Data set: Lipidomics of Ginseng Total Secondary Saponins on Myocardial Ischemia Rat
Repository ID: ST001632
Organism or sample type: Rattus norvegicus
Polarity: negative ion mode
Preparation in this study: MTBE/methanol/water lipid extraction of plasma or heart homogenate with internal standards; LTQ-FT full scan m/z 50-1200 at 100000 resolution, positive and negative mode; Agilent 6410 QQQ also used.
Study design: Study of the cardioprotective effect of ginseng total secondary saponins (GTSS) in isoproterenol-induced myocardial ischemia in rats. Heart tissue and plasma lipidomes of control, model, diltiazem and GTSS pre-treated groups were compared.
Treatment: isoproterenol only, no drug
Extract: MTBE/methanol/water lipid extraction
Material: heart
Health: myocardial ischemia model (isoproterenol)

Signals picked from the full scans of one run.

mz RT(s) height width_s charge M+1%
845.534 709 3.4e4 6 1 53
898.560 710 8.0e4 5 1 54
854.580 710 3.9e4 13 1 25
741.496 710 2.8e4 12 1 18
848.544 710 2.6e4 12 1 46
615.390 710 1.7e4 5 1 38
769.502 712 5.1e5 5 1 43
837.490 712 2.9e4 5 1 47
877.500 713 6.6e4 5 1 49
806.498 713 3.0e4 5 1 52
798.528 714 3.8e4 5 1 40
874.559 715 4.2e5 7 1 53
942.547 715 4.6e4 7 1 49
795.518 715 2.8e4 7 1 54
745.503 715 2.4e4 7 1 46
437.280 715 1.6e4 5 2 55
771.518 716 1.2e5 5 1 42
853.576 716 9.5e4 13 - -
740.493 716 8.3e4 13 - -
857.517 717 2.6e5 5 1 46
774.528 717 6.6e4 7 1 40
733.550 717 2.0e4 7 1 40
925.505 717 1.7e4 4 1 52
824.543 718 1.5e5 5 1 48
892.532 718 1.9e4 5 1 45
900.575 718 1.7e4 5 1 43
833.517 719 1.3e5 5 1 46
786.507 719 1.2e5 4 1 43
854.494 719 1.6e4 4 1 52
883.533 720 2.3e5 5 1 48
782.497 720 2.3e4 4 1 47
800.544 721 2.0e5 7 1 44
868.531 721 1.6e4 7 1 42
918.547 723 7.7e4 5 1 57
859.533 724 1.7e5 5 1 50
894.547 725 7.8e4 5 1 48
413.279 725 4.6e4 3 2 52
769.502 725 2.9e4 5 - -
736.492 725 1.9e4 6 1 37
826.558 726 1.3e6 5 1 47
